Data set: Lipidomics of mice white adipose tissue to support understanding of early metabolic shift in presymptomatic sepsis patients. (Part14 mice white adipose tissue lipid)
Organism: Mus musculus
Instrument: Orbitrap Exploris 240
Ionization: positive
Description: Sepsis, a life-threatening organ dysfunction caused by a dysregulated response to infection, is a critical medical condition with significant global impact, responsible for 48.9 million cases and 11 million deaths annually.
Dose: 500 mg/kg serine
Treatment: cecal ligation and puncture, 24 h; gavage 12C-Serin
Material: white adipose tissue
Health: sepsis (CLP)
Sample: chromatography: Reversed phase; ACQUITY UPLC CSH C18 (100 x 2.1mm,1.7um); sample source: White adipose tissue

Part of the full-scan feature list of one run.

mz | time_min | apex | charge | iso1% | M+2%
680.480 | 10.64 | 1.5e7 | 1 | 52 | 12
722.528 | 10.64 | 8.8e6 | 1 | 48 | 13
709.515 | 10.67 | 7.8e6 | 1 | 25 | 6
685.436 | 10.69 | 2.5e6 | - | - | -
614.483 | 10.90 | 2.8e6 | - | - | -
660.556 | 10.95 | 1.4e7 | - | - | -
613.481 | 10.95 | 6.6e6 | - | - | -
648.555 | 10.95 | 2.4e6 | - | - | -
639.496 | 10.97 | 1.4e8 | - | - | -
608.525 | 10.97 | 7.0e7 | 1 | 42 | 10
655.470 | 10.97 | 5.5e7 | - | - | -
591.498 | 10.97 | 5.2e6 | 1 | 48 | -
661.558 | 10.98 | 6.6e6 | - | - | -
678.548 | 10.98 | 2.6e6 | - | - | -
634.540 | 10.99 | 2.2e9 | 1 | 43 | 10
617.514 | 10.99 | 9.6e7 | 1 | 41 | -
599.503 | 10.99 | 2.8e7 | 1 | 41 | 11
701.465 | 10.99 | 3.6e6 | 1 | 45 | -
640.499 | 11.00 | 6.1e7 | 1 | 24 | 5
337.274 | 11.00 | 3.2e7 | 1 | 25 | -
657.473 | 11.00 | 8.0e6 | 1 | 31 | -
335.258 | 11.00 | 2.7e6 | - | - | -
721.593 | 11.00 | 2.4e6 | - | - | -
202.078 | 11.02 | 2.0e7 | 1 | 11 | -
656.473 | 11.03 | 2.3e7 | - | - | -
1256.003 | 11.03 | 2.3e7 | 1 | 84 | 39
619.520 | 11.03 | 8.1e6 | 1 | 24 | -
720.589 | 11.04 | 4.4e6 | - | - | -
203.086 | 11.04 | 4.3e6 | - | - | -
691.607 | 11.04 | 4.2e6 | - | - | -
662.572 | 11.05 | 5.0e7 | 1 | 48 | 12
744.554 | 11.07 | 2.3e7 | 1 | 52 | 14
812.615 | 11.08 | 5.5e6 | 1 | 61 | -
676.588 | 11.09 | 2.0e7 | 1 | 44 | -
690.603 | 11.09 | 7.9e6 | - | - | -
834.220 | 11.51 | 4.3e6 | 1 | 76 | 64
596.525 | 11.61 | 3.3e6 | 1 | 40 | 9
658.541 | 11.72 | 6.0e6 | 1 | 45 | -
663.496 | 11.72 | 2.8e6 | 1 | 48 | -
660.556 | 11.82 | 8.5e6 | 1 | 44 | -
665.512 | 11.82 | 3.1e6 | 1 | 46 | 11
622.541 | 11.95 | 5.4e6 | 1 | 43 | 10
684.556 | 11.96 | 4.9e6 | 1 | 48 | -
684.203 | 12.38 | 3.4e6 | 1 | 65 | 48
589.480 | 12.59 | 1.7e7 | 1 | 39 | 8
605.454 | 12.59 | 7.5e6 | 1 | 40 | 12
1155.971 | 12.60 | 6.7e6 | 1 | 83 | 33
584.525 | 12.61 | 2.1e7 | 1 | 40 | 8
612.556 | 12.61 | 2.6e6 | 1 | 46 | 9
634.541 | 12.63 | 3.9e6 | 1 | 44 | 11
892.298 | 12.64 | 2.2e7 | 1 | 81 | 66
788.616 | 12.73 | 8.5e6 | 1 | 50 | 13
686.572 | 12.83 | 2.8e6 | 1 | 47 | -
688.587 | 12.88 | 2.8e6 | 1 | 41 | 11
665.511 | 12.91 | 5.4e6 | 1 | 44 | -
660.556 | 12.92 | 1.6e7 | 1 | 49 | 12
681.485 | 12.92 | 2.9e6 | - | - | -
593.514 | 12.96 | 4.5e6 | 1 | 36 | 11
610.540 | 12.97 | 1.0e8 | 1 | 42 | 9
339.289 | 12.97 | 4.0e6 | 1 | 22 | 3
311.258 | 12.97 | 3.2e6 | 1 | 21 | -
1208.002 | 12.98 | 1.1e7 | 1 | 85 | -
691.528 | 13.10 | 3.0e6 | 1 | 51 | -
676.551 | 13.11 | 7.7e6 | 1 | 45 | 13
985.237 | 13.11 | 6.8e6 | 1 | 79 | 49
984.237 | 13.11 | 6.5e6 | - | - | -
686.572 | 13.12 | 1.3e7 | 1 | 48 | -
652.588 | 13.13 | 1.1e7 | 1 | 46 | 12
1203.046 | 13.15 | 3.9e6 | 1 | 70 | -
610.540 | 13.16 | 1.6e9 | 1 | 41 | 9
615.496 | 13.16 | 1.9e8 | 1 | 39 | 9
575.503 | 13.16 | 7.5e7 | 1 | 41 | 9
313.274 | 13.16 | 6.0e7 | 1 | 19 | 3
1208.003 | 13.16 | 4.6e7 | 1 | 82 | 40
593.514 | 13.16 | 4.1e7 | 1 | 37 | 9
631.470 | 13.16 | 4.1e7 | 1 | 39 | 13
263.237 | 13.16 | 5.7e6 | 1 | 27 | -
774.252 | 13.17 | 6.4e6 | 1 | 71 | 49
1269.972 | 13.17 | 2.8e6 | 1 | 87 | -
1129.371 | 13.21 | 3.1e7 | 1 | 102 | 61
1128.370 | 13.21 | 2.8e7 | - | - | -
1234.019 | 13.21 | 1.5e7 | 1 | 85 | 54
1100.337 | 13.21 | 1.3e7 | 1 | 99 | 97
1114.347 | 13.21 | 7.3e6 | 1 | 81 | 90
1072.308 | 13.22 | 4.1e8 | 1 | 100 | 98
1260.034 | 13.24 | 4.5e7 | - | - | -
984.235 | 13.24 | 1.1e7 | 1 | 97 | 86
659.489 | 13.24 | 8.3e6 | 1 | 27 | -
746.570 | 13.24 | 6.4e6 | 1 | 48 | -
203.086 | 13.24 | 5.7e6 | - | - | -
1322.004 | 13.24 | 3.2e6 | - | - | -
1044.203 | 13.24 | 2.4e6 | - | - | -
619.530 | 13.25 | 9.6e7 | 1 | 44 | 10
337.274 | 13.25 | 4.8e7 | 1 | 24 | -
339.289 | 13.25 | 4.6e7 | 1 | 21 | 5
662.572 | 13.25 | 4.2e7 | 1 | 43 | -
664.587 | 13.25 | 4.0e7 | 1 | 44 | 11
848.272 | 13.25 | 1.5e7 | 1 | 82 | 63
1045.204 | 13.25 | 3.6e6 | 1 | 84 | 54
636.556 | 13.26 | 3.0e9 | 1 | 43 | 10
601.519 | 13.26 | 1.0e8 | 1 | 43 | 10
202.078 | 13.26 | 2.9e7 | 1 | 13 | -
1255.078 | 13.26 | 4.7e6 | 1 | 92 | -
641.511 | 13.27 | 1.8e8 | 1 | 44 | 11
1261.037 | 13.27 | 3.8e7 | 1 | 49 | 15
657.485 | 13.28 | 4.2e7 | 1 | 42 | -
692.618 | 13.28 | 5.9e6 | 1 | 59 | -
703.483 | 13.28 | 2.5e6 | 1 | 36 | -
678.604 | 13.29 | 2.0e7 | 1 | 41 | 11
702.567 | 13.29 | 1.4e7 | 1 | 43 | 18
536.613 | 13.34 | 6.4e6 | 1 | 41 | -
690.604 | 13.37 | 3.7e6 | 1 | 47 | -
712.587 | 13.37 | 2.4e6 | - | - | -
686.572 | 13.39 | 3.3e6 | 1 | 54 | 17
598.541 | 13.40 | 5.9e6 | 1 | 40 | 9
603.496 | 13.40 | 5.3e6 | 1 | 37 | 9
1100.266 | 13.40 | 3.1e6 | 1 | 98 | 93
1045.204 | 13.41 | 3.5e6 | 1 | 94 | 56
1044.203 | 13.41 | 3.3e6 | - | - | -
1135.254 | 13.41 | 2.4e6 | 1 | 95 | 61
662.572 | 13.45 | 2.5e7 | 1 | 46 | -
667.527 | 13.45 | 1.3e7 | 1 | 45 | 11
683.501 | 13.45 | 5.7e6 | 1 | 38 | 15
704.619 | 13.45 | 3.1e6 | 1 | 49 | 13
624.556 | 13.47 | 1.4e7 | 1 | 41 | 10
652.588 | 13.47 | 3.0e6 | 1 | 43 | -
708.511 | 13.47 | 2.6e6 | - | - | -
629.512 | 13.48 | 9.4e6 | 1 | 41 | 9
645.486 | 13.48 | 3.8e6 | 1 | 41 | 11
984.237 | 13.51 | 1.0e7 | 1 | 90 | 87
1040.299 | 13.51 | 4.5e6 | 1 | 93 | 91
626.535 | 13.51 | 3.8e6 | 1 | 38 | 10
786.307 | 13.51 | 2.5e6 | 1 | 69 | 56
924.270 | 13.56 | 7.9e6 | 1 | 88 | 75
966.317 | 13.59 | 7.2e7 | 1 | 91 | 82
1023.380 | 13.59 | 4.2e6 | 1 | 74 | 47
1022.379 | 13.59 | 3.3e6 | - | - | -
982.258 | 13.60 | 4.3e6 | 1 | 92 | -
650.572 | 13.61 | 1.2e7 | 1 | 46 | -
655.527 | 13.61 | 6.4e6 | 1 | 49 | 8
671.501 | 13.61 | 2.7e6 | 1 | 52 | -
1146.326 | 13.63 | 2.9e8 | 1 | 110 | -
1202.389 | 13.63 | 2.8e7 | 1 | 118 | -
1175.357 | 13.63 | 9.1e6 | 1 | 97 | 55
1174.356 | 13.63 | 7.5e6 | - | - | -
1188.364 | 13.63 | 6.8e6 | 1 | 105 | 97
688.587 | 13.63 | 4.9e6 | 1 | 52 | 18
693.542 | 13.63 | 3.2e6 | 1 | 37 | -
1187.353 | 13.63 | 2.7e6 | - | - | -
813.684 | 13.64 | 2.8e7 | 1 | 50 | 15
699.496 | 13.64 | 4.2e6 | 1 | 45 | 16
835.666 | 13.64 | 2.8e6 | 1 | 46 | -
652.551 | 13.65 | 2.4e7 | 1 | 44 | 10
657.507 | 13.65 | 7.3e6 | 1 | 44 | 12
683.523 | 13.65 | 6.6e6 | 1 | 47 | 9
673.480 | 13.65 | 4.9e6 | 1 | 34 | 15
680.578 | 13.65 | 4.7e6 | 1 | 41 | -
694.598 | 13.65 | 4.3e6 | 1 | 51 | 13
708.613 | 13.65 | 4.2e6 | 1 | 46 | 17
720.614 | 13.65 | 4.0e6 | 1 | 51 | 15
924.270 | 13.66 | 3.3e6 | 1 | 90 | 86
787.669 | 13.67 | 1.6e7 | 1 | 52 | 14
758.222 | 13.67 | 7.6e6 | 1 | 70 | 56
1134.254 | 13.67 | 3.0e6 | 1 | 102 | -
591.496 | 13.69 | 3.8e7 | 1 | 41 | 8
586.541 | 13.69 | 3.2e7 | 1 | 39 | 8
1160.002 | 13.69 | 2.2e7 | 1 | 80 | 31
607.470 | 13.69 | 1.0e7 | 1 | 38 | 13
734.629 | 13.69 | 5.1e6 | 1 | 49 | 14
569.514 | 13.69 | 2.8e6 | 1 | 38 | -
678.567 | 13.70 | 2.3e7 | 1 | 45 | -
551.503 | 13.70 | 1.2e7 | 1 | 39 | 8
1186.018 | 13.71 | 1.4e7 | 1 | 78 | 31
594.545 | 13.73 | 2.8e6 | - | - | -
681.484 | 13.73 | 2.7e6 | - | - | -
612.556 | 13.74 | 5.7e8 | 1 | 42 | 9
617.511 | 13.74 | 1.1e8 | 1 | 40 | 9
1212.034 | 13.74 | 6.4e7 | 1 | 83 | 35
633.486 | 13.74 | 3.1e7 | 1 | 40 | 14
313.274 | 13.74 | 2.6e7 | 1 | 22 | 3
1207.078 | 13.74 | 1.1e7 | 1 | 74 | 38
654.603 | 13.74 | 1.1e7 | 1 | 43 | 8
668.616 | 13.74 | 4.3e6 | 1 | 46 | 13
577.519 | 13.75 | 4.4e7 | 1 | 39 | 10
595.530 | 13.75 | 3.2e7 | 1 | 43 | 10
1228.008 | 13.75 | 2.9e6 | 1 | 83 | 49
704.582 | 13.76 | 8.1e7 | 1 | 47 | 14
662.572 | 13.76 | 1.4e7 | 1 | 48 | -
922.290 | 13.76 | 1.3e7 | 1 | 81 | 79
760.645 | 13.76 | 1.1e7 | 1 | 41 | 18
709.538 | 13.76 | 3.9e6 | 1 | 41 | -
1297.145 | 13.76 | 2.5e6 | 1 | 85 | 69
1238.049 | 13.77 | 2.6e7 | 1 | 83 | 39
732.614 | 13.77 | 4.1e6 | 1 | 50 | -
1233.092 | 13.77 | 3.6e6 | 1 | 84 | -
746.629 | 13.77 | 2.9e6 | 1 | 57 | -
203.086 | 13.78 | 2.4e6 | - | - | -
339.289 | 13.80 | 5.5e7 | 1 | 23 | 2
924.270 | 13.80 | 1.3e7 | 1 | 82 | 79
202.078 | 13.80 | 1.3e7 | 1 | 12 | -
